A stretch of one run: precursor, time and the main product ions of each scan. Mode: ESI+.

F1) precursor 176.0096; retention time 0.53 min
mass=76.9994;height=0.10 mass=84.9099;height=0.07 mass=86.0043;height=0.41 mass=86.0527;height=0.07 mass=86.9934;height=0.19 mass=95.0087;height=1.00 mass=96.0014;height=0.17 mass=100.0508;height=0.06 mass=104.0134;height=0.50 mass=108.9826;height=0.06 mass=116.0076;height=0.17 mass=116.9962;height=0.06 mass=125.0109;height=0.16 mass=146.0068;height=0.22

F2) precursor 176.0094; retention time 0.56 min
mass=85.8821;height=0.08 mass=86.0026;height=0.22 mass=86.9929;height=0.08 mass=87.9315;height=0.11 mass=87.9975;height=0.08 mass=94.9885;height=0.11 mass=95.0091;height=1.00 mass=95.9981;height=0.08 mass=97.9976;height=0.09 mass=104.0138;height=0.80 mass=107.0001;height=0.09 mass=116.0054;height=0.50 mass=116.1569;height=0.13 mass=125.0096;height=0.10

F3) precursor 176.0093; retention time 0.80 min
mass=86.0040;height=0.19 mass=95.0092;height=1.00 mass=96.0160;height=0.06 mass=104.0120;height=0.25 mass=106.9987;height=0.07 mass=109.9840;height=0.04 mass=116.0038;height=0.20 mass=117.9973;height=0.06 mass=124.9916;height=0.05 mass=125.0114;height=0.07 mass=126.0121;height=0.11

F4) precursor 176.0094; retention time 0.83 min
mass=77.0017;height=0.12 mass=77.9872;height=0.08 mass=85.9752;height=0.11 mass=86.0009;height=0.16 mass=86.0241;height=0.12 mass=86.9937;height=0.10 mass=95.0091;height=1.00 mass=95.1340;height=0.14 mass=96.0032;height=0.19 mass=104.0139;height=0.85 mass=105.0051;height=0.19 mass=116.0029;height=0.18 mass=125.0142;height=0.07 mass=146.0082;height=0.21

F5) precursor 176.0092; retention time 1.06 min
mass=76.9973;height=0.16 mass=86.0035;height=0.39 mass=86.9921;height=0.20 mass=95.0105;height=1.00 mass=96.0007;height=0.22 mass=104.0131;height=0.37 mass=108.9755;height=0.08 mass=108.9914;height=0.09 mass=116.0057;height=0.29 mass=116.9909;height=0.11 mass=125.0111;height=0.29 mass=138.9744;height=0.08 mass=145.9952;height=0.07

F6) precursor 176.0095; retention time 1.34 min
mass=76.9956;height=0.05 mass=86.0036;height=0.23 mass=95.0089;height=1.00 mass=96.0034;height=0.10 mass=104.0142;height=0.56 mass=105.0125;height=0.04 mass=107.9462;height=0.06 mass=108.0084;height=0.05 mass=116.0067;height=0.43 mass=125.0096;height=0.24 mass=146.0111;height=0.05

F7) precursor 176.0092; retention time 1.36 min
mass=85.9877;height=0.06 mass=86.0049;height=0.24 mass=86.0843;height=0.10 mass=86.9933;height=0.06 mass=94.9876;height=0.09 mass=95.0081;height=1.00 mass=96.0053;height=0.19 mass=104.0135;height=0.49 mass=106.9995;height=0.13 mass=116.0064;height=0.47 mass=116.9939;height=0.06 mass=118.9942;height=0.08 mass=125.0097;height=0.09

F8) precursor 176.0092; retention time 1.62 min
mass=72.9911;height=0.06 mass=76.9988;height=0.07 mass=86.0047;height=0.26 mass=86.9938;height=0.29 mass=95.0093;height=1.00 mass=96.0044;height=0.17 mass=97.0085;height=0.05 mass=104.0165;height=0.28 mass=107.9904;height=0.06 mass=116.0061;height=0.06 mass=116.8901;height=0.04 mass=125.0129;height=0.06 mass=146.0145;height=0.06 mass=154.9684;height=0.05

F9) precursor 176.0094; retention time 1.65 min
mass=86.0028;height=0.47 mass=87.0028;height=0.08 mass=87.0452;height=0.10 mass=92.8948;height=0.10 mass=94.9817;height=0.10 mass=95.0083;height=1.00 mass=96.0076;height=0.19 mass=102.9442;height=0.06 mass=104.0147;height=0.67 mass=116.0029;height=0.29 mass=116.9941;height=0.08 mass=118.0219;height=0.09 mass=125.0089;height=0.43 mass=146.0101;height=0.34

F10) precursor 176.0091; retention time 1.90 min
mass=76.9961;height=0.04 mass=86.0048;height=0.26 mass=86.9918;height=0.19 mass=95.0090;height=1.00 mass=96.0012;height=0.17 mass=104.0147;height=0.29 mass=105.0141;height=0.11 mass=106.9986;height=0.13 mass=116.0085;height=0.12 mass=118.9759;height=0.05 mass=126.0075;height=0.07 mass=146.0053;height=0.09

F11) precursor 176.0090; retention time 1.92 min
mass=79.9918;height=0.07 mass=86.0045;height=0.57 mass=86.9960;height=0.07 mass=95.0085;height=1.00 mass=104.0142;height=0.24 mass=106.9992;height=0.05 mass=116.0050;height=0.23 mass=125.0103;height=0.15 mass=138.9770;height=0.07 mass=146.0076;height=0.09 mass=154.9697;height=0.04

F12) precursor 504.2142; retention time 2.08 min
mass=151.0768;height=0.19 mass=153.0535;height=0.23 mass=165.0928;height=0.43 mass=166.0944;height=0.28 mass=167.0701;height=0.28 mass=168.0774;height=0.59 mass=169.0829;height=0.31 mass=193.0868;height=0.82 mass=194.0914;height=0.42 mass=225.1141;height=1.00 mass=226.1173;height=0.64 mass=227.1206;height=0.22 mass=253.0930;height=0.34 mass=299.0815;height=0.24

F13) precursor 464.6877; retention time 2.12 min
mass=153.0524;height=0.26 mass=165.0897;height=0.58 mass=167.0730;height=0.27 mass=168.0782;height=0.52 mass=181.0883;height=0.32 mass=193.0873;height=0.34 mass=225.1138;height=0.65 mass=238.0695;height=0.29 mass=253.0938;height=1.00 mass=281.0657;height=0.21 mass=298.0354;height=0.56 mass=299.0876;height=0.48 mass=302.0774;height=0.24 mass=444.1243;height=0.31

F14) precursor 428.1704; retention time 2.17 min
mass=107.0310;height=0.10 mass=120.0796;height=0.21 mass=128.0524;height=0.06 mass=133.9977;height=0.06 mass=139.0560;height=0.06 mass=141.0534;height=0.07 mass=164.0761;height=0.12 mass=213.0514;height=0.08 mass=221.1071;height=0.09 mass=265.0711;height=0.17 mass=265.1064;height=1.00 mass=266.1086;height=0.13 mass=308.0597;height=0.07 mass=339.1007;height=0.09

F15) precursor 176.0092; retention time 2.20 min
mass=78.9902;height=0.14 mass=79.0243;height=0.10 mass=81.9940;height=0.13 mass=86.0020;height=0.16 mass=89.9977;height=0.10 mass=95.0092;height=1.00 mass=95.9927;height=0.10 mass=96.9917;height=0.11 mass=104.0150;height=0.72 mass=106.9987;height=0.08 mass=116.0050;height=0.55 mass=125.0089;height=0.15 mass=126.0092;height=0.07 mass=146.0045;height=0.11

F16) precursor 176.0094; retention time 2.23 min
mass=77.9875;height=0.10 mass=86.0032;height=0.28 mass=86.9865;height=0.07 mass=95.0091;height=1.00 mass=96.0000;height=0.07 mass=104.0157;height=0.32 mass=116.0051;height=0.34 mass=118.9955;height=0.07 mass=125.0127;height=0.08 mass=146.0087;height=0.16

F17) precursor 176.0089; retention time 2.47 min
mass=76.9950;height=0.10 mass=86.0023;height=0.44 mass=86.0542;height=0.11 mass=95.0101;height=1.00 mass=96.0017;height=0.16 mass=104.0125;height=0.75 mass=104.9812;height=0.07 mass=105.0130;height=0.13 mass=106.9987;height=0.14 mass=116.0065;height=0.23 mass=116.9947;height=0.06 mass=117.9996;height=0.13 mass=125.0100;height=0.16 mass=148.8487;height=0.08

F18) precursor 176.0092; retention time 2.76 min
mass=77.0251;height=0.05 mass=77.9884;height=0.09 mass=86.0024;height=0.31 mass=86.9940;height=0.15 mass=95.0090;height=1.00 mass=95.9963;height=0.07 mass=96.0106;height=0.07 mass=104.0146;height=0.44 mass=116.0049;height=0.31 mass=125.0102;height=0.17 mass=146.0094;height=0.11

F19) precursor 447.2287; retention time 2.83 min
mass=103.0552;height=0.20 mass=131.0481;height=1.00 mass=132.0530;height=0.07 mass=147.0627;height=0.04 mass=149.0556;height=0.08 mass=151.0754;height=0.14 mass=153.0545;height=0.11 mass=165.0972;height=0.09 mass=176.0828;height=0.11 mass=192.0766;height=0.28 mass=207.1016;height=0.07 mass=251.0361;height=0.06 mass=280.1301;height=0.29 mass=360.1694;height=0.05

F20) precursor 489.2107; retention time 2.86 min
mass=121.0659;height=0.05 mass=131.0550;height=0.06 mass=151.0770;height=0.04 mass=165.0912;height=0.05 mass=179.1408;height=0.04 mass=194.0844;height=0.05 mass=223.0622;height=0.06 mass=245.1130;height=0.04 mass=255.9944;height=0.04 mass=265.1070;height=0.29 mass=269.0620;height=0.07 mass=322.0596;height=0.04 mass=325.1266;height=0.07 mass=489.2107;height=1.00

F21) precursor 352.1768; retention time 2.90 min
mass=79.0221;height=0.10 mass=115.0564;height=0.14 mass=126.0486;height=0.08 mass=128.0412;height=0.10 mass=128.0627;height=0.52 mass=141.0701;height=0.35 mass=152.0614;height=1.00 mass=153.0701;height=0.68 mass=154.0791;height=0.29 mass=155.0624;height=0.19 mass=169.0659;height=0.13 mass=179.0595;height=0.21 mass=214.0627;height=0.09 mass=215.1086;height=0.13

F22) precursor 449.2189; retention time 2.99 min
mass=151.0772;height=0.58 mass=153.0521;height=0.27 mass=165.0860;height=0.16 mass=167.0719;height=0.38 mass=176.0804;height=0.60 mass=177.0533;height=0.31 mass=192.0788;height=0.85 mass=193.0869;height=0.50 mass=195.1026;height=0.56 mass=207.1031;height=1.00 mass=223.0997;height=0.20 mass=225.1170;height=0.31 mass=287.0511;height=0.30 mass=375.1844;height=0.45

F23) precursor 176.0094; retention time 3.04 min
mass=79.0120;height=0.06 mass=86.0041;height=0.46 mass=86.9930;height=0.08 mass=95.0086;height=1.00 mass=95.9985;height=0.19 mass=96.9983;height=0.04 mass=104.0127;height=0.40 mass=105.0147;height=0.04 mass=107.0055;height=0.11 mass=116.0066;height=0.47 mass=146.0076;height=0.16

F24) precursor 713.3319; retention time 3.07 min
mass=149.0587;height=0.28 mass=150.0641;height=0.10 mass=153.0568;height=1.00 mass=195.1063;height=0.10 mass=205.1226;height=0.48 mass=226.1375;height=0.07 mass=227.1085;height=0.08 mass=357.1684;height=0.66 mass=358.1712;height=0.15 mass=379.1535;height=0.51 mass=380.1547;height=0.08 mass=392.1985;height=0.07 mass=476.1360;height=0.08 mass=570.0930;height=0.08

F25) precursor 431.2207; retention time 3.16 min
mass=227.1043;height=1.00 mass=228.1047;height=0.13 mass=245.1166;height=0.22

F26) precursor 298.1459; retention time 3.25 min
mass=77.0291;height=0.05 mass=92.0209;height=0.10 mass=103.0528;height=0.05 mass=105.0449;height=0.09 mass=107.0469;height=0.06 mass=135.0440;height=1.00 mass=136.0300;height=0.04 mass=136.0501;height=0.14 mass=145.9795;height=0.08 mass=160.9982;height=0.06 mass=211.0287;height=0.05 mass=239.1097;height=0.18 mass=241.0178;height=0.05 mass=255.0613;height=0.07

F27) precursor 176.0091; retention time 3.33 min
mass=74.9740;height=0.04 mass=85.9674;height=0.06 mass=86.0021;height=0.38 mass=86.9913;height=0.10 mass=95.0089;height=1.00 mass=96.0046;height=0.10 mass=97.0049;height=0.07 mass=104.0145;height=0.53 mass=107.0002;height=0.11 mass=116.0056;height=0.46 mass=118.0014;height=0.05 mass=138.9993;height=0.08 mass=146.0081;height=0.09 mass=156.9860;height=0.06

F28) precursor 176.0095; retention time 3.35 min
mass=76.9959;height=0.06 mass=85.9351;height=0.05 mass=86.0017;height=0.20 mass=86.9908;height=0.14 mass=87.9288;height=0.05 mass=95.0096;height=1.00 mass=104.0144;height=0.50 mass=105.0141;height=0.06 mass=107.0013;height=0.09 mass=109.9869;height=0.06 mass=116.0073;height=0.30 mass=125.0017;height=0.09 mass=126.0014;height=0.09 mass=137.0063;height=0.09

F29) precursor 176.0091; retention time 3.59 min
mass=79.0169;height=0.07 mass=86.0038;height=0.14 mass=86.9942;height=0.31 mass=87.9996;height=0.06 mass=95.0090;height=1.00 mass=97.9928;height=0.07 mass=104.0122;height=0.13 mass=116.0057;height=0.44 mass=117.9964;height=0.07 mass=146.0061;height=0.21 mass=152.9887;height=0.14

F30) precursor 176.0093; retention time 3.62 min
mass=77.9860;height=0.09 mass=86.0047;height=0.62 mass=94.9448;height=0.07 mass=95.0084;height=1.00 mass=95.9878;height=0.10 mass=104.0151;height=0.52 mass=109.0250;height=0.10 mass=116.9957;height=0.11 mass=125.0133;height=0.08 mass=146.0129;height=0.14

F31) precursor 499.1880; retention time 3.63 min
mass=261.0909;height=1.00 mass=262.0931;height=0.12 mass=279.0999;height=0.23 mass=380.1439;height=0.08

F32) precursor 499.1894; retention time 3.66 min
mass=261.0900;height=1.00 mass=262.0963;height=0.09 mass=263.0644;height=0.04 mass=279.0995;height=0.11 mass=380.1468;height=0.11

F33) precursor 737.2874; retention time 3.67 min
mass=258.0843;height=0.05 mass=261.0898;height=1.00 mass=262.0927;height=0.11 mass=279.1008;height=0.27 mass=280.1042;height=0.05 mass=499.1994;height=0.04

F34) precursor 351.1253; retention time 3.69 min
mass=89.0399;height=0.15 mass=152.0642;height=0.15 mass=153.0645;height=0.20 mass=154.0756;height=0.10 mass=181.0672;height=0.15 mass=199.1468;height=0.10 mass=209.0616;height=0.17 mass=237.0590;height=0.40 mass=265.0524;height=0.26 mass=266.0508;height=0.18 mass=273.0528;height=0.12 mass=295.0579;height=1.00 mass=296.0675;height=0.14 mass=351.1234;height=0.32

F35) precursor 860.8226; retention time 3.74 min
mass=281.0791;height=0.19 mass=300.0554;height=0.38 mass=303.0634;height=0.17 mass=309.0600;height=1.00 mass=328.0915;height=0.32 mass=337.1433;height=0.48 mass=356.1215;height=0.84 mass=365.1230;height=0.73 mass=423.1872;height=0.29 mass=523.3333;height=0.21 mass=524.1874;height=0.56 mass=524.7014;height=0.33 mass=527.0403;height=0.17 mass=756.6259;height=0.17

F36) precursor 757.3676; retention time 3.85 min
mass=84.9538;height=0.07 mass=85.0629;height=0.23 mass=97.0253;height=0.20 mass=109.0283;height=0.24 mass=127.0381;height=0.32 mass=181.0815;height=0.79 mass=211.0942;height=1.00 mass=212.1014;height=0.09 mass=247.1107;height=0.10 mass=295.1509;height=0.55 mass=415.2296;height=0.55 mass=416.2345;height=0.11 mass=499.2869;height=0.25 mass=500.2863;height=0.12

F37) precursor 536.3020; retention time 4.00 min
mass=91.0549;height=0.47 mass=193.1040;height=0.49 mass=219.1173;height=0.87 mass=221.0951;height=0.44 mass=229.0991;height=0.54 mass=257.1434;height=0.44 mass=283.1508;height=0.47 mass=297.1570;height=0.64 mass=338.1596;height=0.60 mass=339.1410;height=0.48 mass=395.2032;height=0.55 mass=427.2325;height=0.78 mass=487.2545;height=1.00 mass=488.2549;height=0.48

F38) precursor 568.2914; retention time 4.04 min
mass=93.0342;height=0.17 mass=141.0712;height=0.11 mass=169.0661;height=0.11 mass=187.0768;height=0.10 mass=229.0877;height=1.00 mass=229.1236;height=0.19 mass=230.0917;height=0.10 mass=231.1029;height=0.13 mass=261.1164;height=0.11 mass=278.1143;height=0.09 mass=289.1445;height=0.30 mass=290.1485;height=0.09 mass=331.1746;height=0.15 mass=519.2417;height=0.25

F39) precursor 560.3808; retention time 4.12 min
mass=87.0437;height=0.40 mass=103.0411;height=1.00 mass=131.0720;height=0.28 mass=147.0683;height=0.26 mass=165.0916;height=0.39 mass=175.0976;height=0.20 mass=179.1077;height=0.25 mass=191.0956;height=0.45 mass=247.2077;height=0.21 mass=285.1794;height=0.19 mass=291.2373;height=0.59 mass=417.2173;height=0.53 mass=543.3647;height=0.42 mass=560.3890;height=0.65

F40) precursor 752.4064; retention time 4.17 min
mass=85.0641;height=0.09 mass=109.0294;height=0.26 mass=127.0405;height=0.14 mass=183.0684;height=0.33 mass=197.0824;height=0.47 mass=211.0992;height=1.00 mass=212.1039;height=0.18 mass=229.1096;height=0.10 mass=247.1213;height=0.09 mass=267.1268;height=0.24 mass=281.1428;height=0.19 mass=295.1562;height=0.40 mass=471.2687;height=0.25 mass=472.2676;height=0.08

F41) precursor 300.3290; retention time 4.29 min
mass=121.0946;height=0.10 mass=149.1373;height=0.11 mass=180.9407;height=0.03 mass=205.1909;height=0.06 mass=212.2398;height=0.06 mass=216.0762;height=0.04 mass=223.0744;height=0.03 mass=273.0143;height=0.05 mass=283.3220;height=0.04 mass=300.3270;height=1.00

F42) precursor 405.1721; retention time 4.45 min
mass=146.0670;height=0.06 mass=233.1058;height=0.06 mass=283.0621;height=0.08 mass=295.0641;height=0.05 mass=296.0666;height=0.06 mass=305.0649;height=0.07 mass=306.0917;height=0.05 mass=307.0590;height=0.06 mass=334.0903;height=0.20 mass=337.1071;height=0.51 mass=338.1144;height=0.12 mass=349.1069;height=0.28 mass=350.1063;height=0.05 mass=405.1750;height=1.00

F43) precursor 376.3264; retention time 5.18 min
mass=79.0222;height=0.86 mass=168.9720;height=0.06 mass=193.1989;height=0.06 mass=254.9972;height=0.05 mass=298.3149;height=1.00 mass=299.3179;height=0.27

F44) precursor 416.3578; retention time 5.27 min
mass=79.0208;height=1.00 mass=83.0852;height=0.09 mass=86.0612;height=0.05 mass=97.1014;height=0.06 mass=100.0762;height=0.07 mass=121.1003;height=0.05 mass=135.1171;height=0.10 mass=149.1341;height=0.07 mass=198.1894;height=0.04 mass=303.3077;height=0.10 mass=321.3174;height=0.26 mass=338.3436;height=0.74 mass=339.3472;height=0.14

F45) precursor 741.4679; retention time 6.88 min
mass=251.0480;height=0.07 mass=327.0768;height=0.11 mass=383.1417;height=0.32 mass=384.1432;height=0.07 mass=439.2028;height=0.50 mass=440.2101;height=0.09 mass=495.2681;height=0.80 mass=496.2716;height=0.18 mass=551.3298;height=0.46 mass=552.3329;height=0.19 mass=607.3969;height=0.62 mass=608.3949;height=0.22 mass=663.4568;height=1.00 mass=664.4597;height=0.30

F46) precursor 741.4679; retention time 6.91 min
mass=307.1111;height=0.12 mass=327.0856;height=0.20 mass=383.1427;height=0.51 mass=439.2089;height=0.67 mass=440.2155;height=0.15 mass=495.2694;height=0.94 mass=496.2735;height=0.44 mass=551.3314;height=0.50 mass=552.3351;height=0.09 mass=607.3959;height=0.66 mass=608.4017;height=0.19 mass=663.4657;height=1.00 mass=664.4612;height=0.27 mass=685.4473;height=0.08

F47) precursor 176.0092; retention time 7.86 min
mass=76.9994;height=0.07 mass=86.0033;height=0.30 mass=86.9946;height=0.11 mass=95.0101;height=1.00 mass=95.9996;height=0.12 mass=104.0151;height=0.37 mass=116.0070;height=0.44 mass=117.0052;height=0.05 mass=125.0123;height=0.14 mass=146.0097;height=0.11

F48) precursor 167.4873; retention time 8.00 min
mass=90.9790;height=0.13 mass=91.9873;height=0.22 mass=100.0021;height=1.00 mass=100.9923;height=0.42 mass=101.0049;height=0.33 mass=101.9978;height=0.87 mass=102.9718;height=0.27 mass=102.9917;height=0.13 mass=108.0159;height=0.46 mass=109.0061;height=0.25 mass=109.9824;height=0.14 mass=110.0127;height=0.15 mass=138.0223;height=0.28 mass=138.9910;height=0.38

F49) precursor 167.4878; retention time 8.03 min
mass=100.0035;height=0.59 mass=100.9844;height=0.19 mass=101.9997;height=0.39 mass=108.0182;height=1.00 mass=109.0063;height=0.17 mass=109.9727;height=0.15 mass=111.0097;height=0.20 mass=120.9797;height=0.27 mass=131.0092;height=0.16 mass=138.0183;height=0.20 mass=138.9896;height=0.22 mass=152.0008;height=0.19 mass=155.0247;height=0.25 mass=156.0259;height=0.14

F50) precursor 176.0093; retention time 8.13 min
mass=76.9999;height=0.10 mass=79.0209;height=0.07 mass=86.0028;height=0.49 mass=86.9940;height=0.19 mass=95.0080;height=1.00 mass=96.0028;height=0.23 mass=104.0128;height=0.70 mass=116.0038;height=0.31 mass=118.0005;height=0.05 mass=125.0080;height=0.25 mass=146.0123;height=0.12

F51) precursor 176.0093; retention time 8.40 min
mass=77.9862;height=0.07 mass=86.0026;height=0.27 mass=86.9964;height=0.11 mass=94.9813;height=0.06 mass=95.0086;height=1.00 mass=103.9925;height=0.06 mass=104.0140;height=0.69 mass=108.0082;height=0.07 mass=116.0060;height=0.09 mass=117.0045;height=0.05 mass=125.0127;height=0.19 mass=146.0019;height=0.05 mass=146.0293;height=0.06

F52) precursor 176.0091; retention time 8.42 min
mass=86.0034;height=0.16 mass=86.9855;height=0.06 mass=95.0093;height=1.00 mass=96.0081;height=0.09 mass=104.0138;height=0.45 mass=107.0020;height=0.10 mass=108.0107;height=0.07 mass=109.9875;height=0.09 mass=116.0062;height=0.31 mass=125.0113;height=0.15

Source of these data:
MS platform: Maxis II HD Bruker q-TOF
Run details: run type: standard; material: 5-phenyl-1,3-oxazolidin-2-one
Study: NIH NGC Natural Products 2406 Standards analyzed by untargeted LC-MS/MS in positive ionization mode - part 1
MassIVE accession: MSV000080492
